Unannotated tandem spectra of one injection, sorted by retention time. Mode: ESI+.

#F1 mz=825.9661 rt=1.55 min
191.9490 9
244.8804 8
247.8857 7
247.9245 6
254.9353 8
256.9514 7
263.8922 7
264.8970 8
268.8607 6
308.9706 6
312.8838 8
318.9098 6
321.9270 10
335.8959 10
336.8903 7
359.8985 6
373.9205 6
447.9101 9
524.9671 6
553.9279 7
561.7389 7
571.0764 6
581.9308 10
602.9653 9
677.9725 6
693.9514 10
822.0385 6
825.9687 100

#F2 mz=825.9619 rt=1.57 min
238.9549 4
245.8886 8
246.9160 4
247.8905 6
247.9417 4
248.8891 7
261.9117 4
263.9051 9
267.9297 4
303.0157 6
315.8830 4
333.0422 6
337.8678 4
337.9027 8
355.8983 5
380.8924 6
447.8843 4
449.9157 5
469.9027 6
472.8856 4
559.9343 5
581.9421 10
693.8498 5
693.9450 18
694.9375 5
695.9247 6
823.0169 8
825.9677 100

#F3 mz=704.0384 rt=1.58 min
84.0839 10
231.0629 8
265.1835 9
281.1341 8
365.0538 15
469.2265 9
470.9938 11
476.1832 13
590.9173 9
644.0062 100
644.5704 3
644.6650 4
645.0184 25
662.1946 5

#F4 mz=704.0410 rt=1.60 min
225.9868 4
384.9492 10
399.1946 12
443.8532 11
535.1879 5
643.9565 12
644.0112 100
645.0166 17
645.1201 3
646.4822 4

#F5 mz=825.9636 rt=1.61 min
209.0859 5
227.9044 6
245.8925 4
246.9059 4
250.9577 4
256.9709 4
263.8957 4
264.8846 5
268.8784 4
272.9196 7
276.9375 4
335.8958 4
337.9010 4
339.8961 5
344.8412 5
357.8941 4
359.8822 5
366.9554 4
377.4326 3
405.9082 6
429.9525 4
474.9300 4
557.9608 3
581.9288 5
582.9096 4
693.9361 5
695.9307 11
825.9686 100

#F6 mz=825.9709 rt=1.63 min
229.9224 6
245.8847 8
246.9153 5
247.8907 4
252.9278 4
261.8951 4
263.9005 10
264.8297 4
264.8831 4
266.8795 8
313.9012 3
320.8828 5
335.8812 6
335.9101 4
357.8999 6
359.8531 4
429.9097 3
451.9851 4
490.9107 3
513.4451 7
566.9468 4
581.9398 6
673.9335 3
693.9275 12
695.2851 3
695.9156 3
712.9852 7
825.9644 100

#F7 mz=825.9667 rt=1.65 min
185.9411 4
245.8999 6
263.8993 6
283.0996 4
304.9291 5
319.9306 3
324.9234 4
335.8970 4
339.8986 3
355.9132 4
357.9033 4
358.8935 4
434.9805 4
453.9541 4
471.9209 3
477.9132 4
561.8412 3
563.9737 3
581.8751 3
581.9316 6
582.9454 6
583.9484 4
613.8899 5
665.0054 3
693.9487 11
694.9283 3
711.9846 3
825.9670 100

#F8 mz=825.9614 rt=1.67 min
171.9508 8
185.9642 7
229.9269 14
243.8974 6
245.8824 9
252.8816 7
254.8798 7
265.9010 9
269.9460 6
289.8938 6
337.8911 7
358.8864 10
360.8390 7
375.9204 7
395.2111 8
427.8752 7
469.9137 17
492.9103 7
540.9623 7
543.8892 6
581.9388 6
582.9514 6
583.9343 9
685.9879 7
690.9559 6
693.9608 11
694.9390 6
825.9674 100

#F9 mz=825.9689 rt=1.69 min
244.8817 4
245.8905 10
247.9401 4
263.9095 6
264.8804 4
265.9121 5
266.8765 5
266.8963 5
268.8672 6
275.8976 5
282.9034 6
310.9077 5
335.2215 6
357.8944 7
416.9206 5
447.9135 6
465.9120 4
565.9659 11
567.9545 4
574.6591 7
581.9321 7
633.1345 4
673.9662 5
693.9366 6
694.9642 7
695.9619 7
822.0303 8
825.9673 100

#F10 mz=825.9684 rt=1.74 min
150.8052 8
229.9123 12
236.9691 7
247.9348 5
250.9070 8
252.9290 5
259.9402 8
263.9034 9
277.9046 9
309.9008 4
328.9691 7
337.9019 5
355.8706 5
449.9099 5
457.9390 5
459.0911 5
469.9133 19
546.9157 6
581.8886 8
581.9328 12
582.8876 6
611.9407 7
644.0253 5
693.9425 16
695.9255 5
695.9917 4
822.0181 4
825.9649 100

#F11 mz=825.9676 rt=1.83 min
175.9884 4
207.0470 4
209.1101 4
245.8962 10
263.9044 6
287.8996 4
301.1512 4
317.8961 5
325.9279 5
337.9029 5
355.9083 4
357.9060 8
366.9482 4
413.0968 3
427.9003 4
449.9095 11
467.9083 4
561.9275 7
581.9106 4
581.9459 6
583.9345 4
693.9479 11
695.9146 4
695.9457 4
728.3137 4
822.0094 8
823.0185 4
825.9700 100

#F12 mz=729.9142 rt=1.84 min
261.8699 70
263.8606 24
270.9357 18
281.8683 27
282.8565 25
283.0949 18
334.9615 15
355.8680 9
371.8809 14
431.0894 30
449.9195 15
450.0751 8
451.9393 12
453.9286 18
465.8844 20
471.0265 13
485.8856 13
487.9045 12
599.8954 11
605.1024 17
669.4450 18
728.2979 6
729.9101 100

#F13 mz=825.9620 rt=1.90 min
188.0670 6
254.9278 9
265.8968 7
266.8842 7
286.8817 7
305.8873 10
307.9063 7
318.0519 8
331.0660 7
337.9135 6
339.8885 6
340.9177 8
348.0450 8
355.9052 6
380.8097 9
388.9427 7
447.9049 11
469.9318 8
543.9499 8
561.9019 6
561.9379 6
581.9374 27
583.9197 11
611.9442 7
693.9387 8
695.9243 10
822.9969 7
825.9672 100

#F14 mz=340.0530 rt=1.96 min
107.0867 22
185.0226 13
215.1016 21
249.0955 20
271.0624 4
283.1020 10
307.2472 25
315.0611 20
321.2003 7
338.2742 13
340.0544 100

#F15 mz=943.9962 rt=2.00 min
287.0145 11
334.9811 6
339.0665 8
401.0955 4
445.1256 6
517.0065 9
605.0422 5
768.9054 4
780.1774 4
824.2147 10
943.9883 100

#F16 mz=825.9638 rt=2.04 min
227.9235 5
228.9127 4
245.9073 6
247.8642 5
254.9003 4
265.9049 5
272.9447 4
280.0897 6
294.9337 5
299.9325 4
305.0832 6
313.8745 5
317.9045 5
336.8815 6
337.8976 7
431.9367 5
447.9125 5
467.9391 6
544.1107 4
581.9445 10
582.9362 7
583.9135 5
588.8909 5
693.9527 13
695.9292 5
787.8831 4
821.0958 7
825.9608 100

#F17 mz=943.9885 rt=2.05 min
235.0760 8
244.1533 6
268.9933 7
280.1031 14
313.2003 3
326.1647 7
415.2454 3
428.8875 6
455.1566 7
614.6278 5
676.2044 4
677.9734 6
716.9781 3
789.2388 3
809.7503 6
940.9604 8
941.2659 5
944.0005 100

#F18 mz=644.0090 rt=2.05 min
283.0610 9
443.1986 10
487.1254 7
553.7417 8
618.8182 5
642.1971 8
644.0123 100

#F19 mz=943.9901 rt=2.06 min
480.9566 15
489.1348 7
510.1419 5
658.0000 7
672.2484 5
728.1521 7
733.2225 7
742.2109 7
749.4265 4
943.9850 100

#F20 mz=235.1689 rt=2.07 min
91.0582 19
99.9862 7
167.0774 4
199.0962 17
207.0821 16
230.0582 4
235.1682 100

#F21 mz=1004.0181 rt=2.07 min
267.1006 5
381.8948 5
474.1089 4
541.8630 8
622.6716 3
696.6648 8
727.7229 2
753.1208 5
942.9562 8
943.8773 11
943.9865 100
944.2562 2
944.7675 6
944.9809 14
945.0366 14
945.9691 4
961.1635 3

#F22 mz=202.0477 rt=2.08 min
113.0342 11
202.0486 100

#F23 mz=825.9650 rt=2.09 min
164.9355 5
183.9084 5
227.9215 6
228.9120 5
245.8962 8
264.8935 6
273.9099 6
307.8493 5
309.8963 6
321.2388 5
337.9025 8
356.8874 6
357.9153 9
377.0811 7
447.9161 7
467.9259 6
472.8972 5
543.9673 6
579.9501 5
581.9397 5
583.9274 8
645.0451 6
673.9794 4
693.9464 9
695.9514 6
711.9841 6
805.9894 5
825.9677 100

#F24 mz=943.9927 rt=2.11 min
259.0926 6
443.1971 6
495.0838 6
530.8492 5
545.9563 4
643.9088 8
682.7731 5
740.8694 7
752.6445 6
775.6483 8
789.8540 6
789.9399 3
833.8513 4
901.9991 12
927.4141 5
932.8549 5
943.9946 100

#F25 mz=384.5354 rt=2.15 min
101.0652 30
102.0556 16
110.0732 42
130.0533 12
155.0929 17
183.1473 14
195.0816 11
199.1104 15
215.1355 26
217.1170 100
218.1174 21
221.1066 14
235.1181 37
236.1199 21
244.1678 11
252.1624 12
259.1287 14
266.1248 69
267.1207 13
292.1489 11
296.1572 43
300.1336 15
314.1714 89
315.1670 23
345.1662 12
346.1462 14
363.1753 37
363.6826 14

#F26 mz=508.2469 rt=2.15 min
110.0713 21
138.0681 5
181.0962 6
226.0331 6
227.1136 12
252.1297 7
254.1488 10
255.1072 5
301.1404 9
341.2311 7
389.0630 7
391.2076 21
392.1882 6
392.2243 4
393.2021 7
397.1533 3
403.1507 10
419.1687 8
419.2057 4
437.2022 5
449.2295 5
508.2490 100

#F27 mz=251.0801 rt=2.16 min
251.0793 100
251.1220 19
251.1655 16
251.2493 6
251.2828 13

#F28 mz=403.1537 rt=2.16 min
98.9860 5
110.0714 6
130.0624 7
136.0744 9
137.0619 7
147.0761 8
207.1158 5
210.1181 6
226.1242 4
228.1179 4
244.1294 31
245.1278 15
246.0875 5
269.0851 5
283.1880 7
299.2249 7
305.8633 2
341.2467 4
355.1359 7
384.0934 3
396.2411 5
396.2646 8
401.2446 4
403.1560 100

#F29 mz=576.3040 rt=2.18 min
155.0937 9
168.0670 13
183.1497 18
195.1151 11
208.1152 20
209.0916 11
217.1210 78
220.1151 17
222.9805 10
226.1184 11
235.1165 38
236.1227 28
249.1022 25
250.1016 11
264.8755 13
266.1205 50
294.1143 12
296.1600 11
314.1679 100
315.1671 16
339.1926 12
345.1665 12
363.1768 28
403.1420 11
473.2268 14
476.2721 14
539.2864 10
549.2523 9

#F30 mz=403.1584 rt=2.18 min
120.0651 9
136.0680 15
164.9316 12
181.0936 13
181.1274 9
199.0535 12
203.1081 13
222.1284 16
225.0215 7
241.1754 13
244.1277 45
256.1336 17
282.1774 11
323.2263 8
335.2067 10
355.2120 17
361.0387 9
379.1861 4
381.2076 7
389.2554 10
391.2041 12
403.1550 100

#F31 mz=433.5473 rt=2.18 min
84.0438 22
162.1040 24
165.0789 18
166.0591 23
185.1211 17
191.1229 21
193.1164 17
217.1212 94
220.1086 28
221.0730 20
221.1096 27
235.1229 18
249.1005 19
266.1227 36
268.0716 22
279.1492 22
294.1198 36
310.1448 21
314.1616 100
315.1874 20
331.1554 20
342.1746 30
363.1661 35
391.0522 18
392.1896 21
405.1889 20
413.1642 42
431.2363 18

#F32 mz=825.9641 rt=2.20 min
173.9896 8
177.9628 6
245.8905 18
246.8962 6
247.8868 7
250.7747 6
261.8963 8
263.9040 16
337.8930 18
339.2210 9
354.9153 7
355.8990 8
355.9247 6
448.2259 6
469.9214 6
483.9526 7
503.9550 6
559.9227 7
568.2770 6
581.9244 11
583.9163 7
587.4451 11
595.2521 8
657.9700 7
678.9497 6
693.9338 11
711.9464 6
825.9652 100

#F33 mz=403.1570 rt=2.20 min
91.0535 18
139.0851 17
204.1281 24
217.1102 13
244.1216 10
245.1303 9
301.0914 23
307.8065 17
322.1407 12
325.1623 14
335.0826 13
369.2049 7
387.1884 8
403.1560 100

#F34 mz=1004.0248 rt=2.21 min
296.8735 15
310.1071 19
395.1790 9
482.9924 13
512.1456 17
526.0958 14
571.9664 15
623.4663 8
636.7641 15
643.9791 8
644.6041 12
677.9723 12
678.7252 7
687.5579 12
753.0122 18
788.2352 6
804.8701 11
860.0977 11
943.9259 17
943.9941 100
944.1899 5
944.8469 8
944.9969 52
945.3260 7
945.9887 18
955.6980 8

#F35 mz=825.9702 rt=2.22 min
247.8914 3
250.9081 4
263.9071 5
265.0080 7
266.8827 6
275.9210 4
299.9245 4
311.0693 5
312.8156 4
337.8985 4
346.8441 6
453.9432 3
469.9311 8
471.9384 5
517.7297 4
562.9018 5
563.9738 4
566.9720 5
571.5756 5
579.9445 4
581.9466 14
674.7773 6
693.9437 4
694.9771 4
711.9661 6
822.5787 4
823.0405 3
825.9666 100

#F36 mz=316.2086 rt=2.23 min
102.0663 12
102.0937 17
110.0683 10
112.1105 6
128.1079 10
137.1299 9
147.0829 10
154.1288 10
173.1263 6
175.1181 8
255.1323 6
257.1680 7
259.1691 9
300.1212 9
305.0509 5
316.2071 100

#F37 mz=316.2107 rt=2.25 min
87.0593 11
101.0636 11
102.0887 46
120.0794 10
173.1291 8
179.1818 13
184.1770 13
185.1235 10
240.1344 8
275.1927 8
316.2104 100

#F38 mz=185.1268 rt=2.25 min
86.0938 52
127.1233 100

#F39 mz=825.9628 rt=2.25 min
165.9354 5
182.9240 5
248.9129 6
256.9591 8
263.9036 4
266.8815 7
272.9430 5
307.8989 4
308.9000 8
309.9062 7
319.9144 4
337.9012 12
338.9784 5
378.8898 6
406.8985 4
431.9545 4
449.9642 4
451.9178 4
467.9254 6
470.9049 6
478.9791 5
545.9486 8
555.9271 4
643.9973 7
693.8951 7
693.9438 7
768.4462 4
825.9623 100

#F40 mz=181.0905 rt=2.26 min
97.9720 100
106.9450 91
132.8868 56
141.9588 47
143.9647 68
157.9614 51
159.9618 74

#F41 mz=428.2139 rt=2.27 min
101.0720 43
166.0683 24
183.1413 25
191.0900 23
193.1080 30
195.1086 21
199.0341 20
199.1038 37
206.0862 36
213.1027 21
217.1151 73
235.1181 32
241.1083 31
251.0832 20
252.0792 100
259.1467 20
266.1162 37
269.1044 99
276.1023 30
276.1876 20
294.1143 21
314.1651 28
315.1689 47
318.1666 30
339.2004 23
345.1782 20
363.1761 59
397.1658 73

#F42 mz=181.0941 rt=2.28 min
122.0571 20
125.0699 14
141.9629 11
159.9740 12
181.0947 100

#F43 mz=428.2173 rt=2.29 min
110.0688 13
163.0788 12
177.1093 11
181.0811 11
183.1279 12
205.1471 13
213.1269 12
217.1151 71
219.1232 14
234.1338 13
235.1203 17
239.1230 13
241.1231 19
252.0772 30
254.1109 12
254.1657 12
266.1282 12
267.1137 12
269.1081 100
300.1504 15
314.1683 23
318.1515 16
328.1376 13
339.2036 15
363.1705 14
371.1675 13
380.1338 13
397.1668 23

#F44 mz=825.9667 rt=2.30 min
183.9018 7
228.8790 5
244.9241 7
245.8881 6
247.9381 10
252.9289 5
254.9239 7
261.8980 7
264.8891 6
264.9387 8
315.9173 8
337.9003 10
339.8935 10
356.1927 5
358.9053 7
366.1236 6
367.9493 5
375.9706 6
469.9066 6
471.9202 6
489.0533 5
511.9409 5
569.1241 6
581.9313 14
631.1716 6
644.0235 5
693.9506 15
825.9644 100

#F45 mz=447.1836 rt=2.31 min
106.0434 32
155.0942 74
167.1260 51
171.1098 65
177.0945 79
213.1646 61
229.0163 64
274.9377 69
278.1460 61
279.1312 58
284.8897 30
312.1173 35
339.1829 52
340.1662 66
349.2155 27
363.1648 79
391.1945 45
403.2758 49
445.1597 100

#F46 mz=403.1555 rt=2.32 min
106.0485 10
117.9550 9
173.1320 7
205.1146 8
207.9954 10
267.0829 9
295.7516 4
297.1380 11
316.8353 6
378.0032 9
379.7462 3
381.8651 4
403.1586 100

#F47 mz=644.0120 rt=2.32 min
167.1125 9
195.1221 15
199.1230 10
217.1141 27
235.0743 9
250.0780 13
252.0896 10
266.0949 12
266.1196 11
300.1505 10
310.0631 11
314.1708 58
317.0731 12
332.1354 9
359.1610 9
363.1796 22
365.1487 10
382.2240 8
391.1726 9
392.1654 11
401.0757 11
401.1583 9
427.2481 9
575.3062 11
603.2872 11
631.2408 12
642.3338 12
644.0121 100

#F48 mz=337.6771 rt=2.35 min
84.0398 9
143.1148 50
144.1029 5
147.0762 7
171.0850 15
171.1115 54
225.0401 11
227.1044 14
237.1501 11
244.0957 17
244.1291 100
245.1280 8
247.2063 11
261.0872 7
261.1313 14
262.1193 3
263.2379 11
278.0869 9
315.0631 15

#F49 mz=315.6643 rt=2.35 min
102.0569 57
106.0533 29
112.1117 25
115.0806 32
120.0680 19
123.1155 25
129.0830 25
129.1060 17
130.0490 12
172.1112 14
173.1137 11
173.1345 21
177.0112 18
196.9625 12
207.0990 13
240.1333 55
241.1398 15
244.1252 100
245.1300 18
258.1526 14
259.0336 14
272.1467 25
276.1674 16
282.2228 14
304.1528 35
304.8958 7
312.1531 18

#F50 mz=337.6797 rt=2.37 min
101.0751 11
121.0897 9
130.0478 20
136.0767 6
143.0997 8
143.1186 38
144.1167 8
145.1214 9
151.0958 2
167.1173 10
171.1076 36
172.1202 8
199.0554 8
226.1245 6
228.1021 8
233.1291 17
244.1290 100
246.1294 8
250.7395 3
261.1158 16
274.1208 9
278.1599 7
279.1575 8
303.2696 5
318.8328 11
330.1674 5
331.2163 7

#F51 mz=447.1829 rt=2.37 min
141.0547 12
176.0874 10
182.0323 11
183.1453 14
205.1093 11
211.1142 14
217.1166 13
235.1118 14
244.1251 13
266.1337 13
279.1439 9
295.0774 10
313.1496 8
334.1428 14
383.0322 8
445.1587 4
447.1794 100

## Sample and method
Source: Staphylococcus aureus
MS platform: maXis
Preparation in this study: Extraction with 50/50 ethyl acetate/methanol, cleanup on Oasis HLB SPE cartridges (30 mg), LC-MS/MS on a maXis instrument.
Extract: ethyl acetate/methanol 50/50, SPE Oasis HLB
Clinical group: atopic dermatitis
Material: bacterial isolate extract
Title: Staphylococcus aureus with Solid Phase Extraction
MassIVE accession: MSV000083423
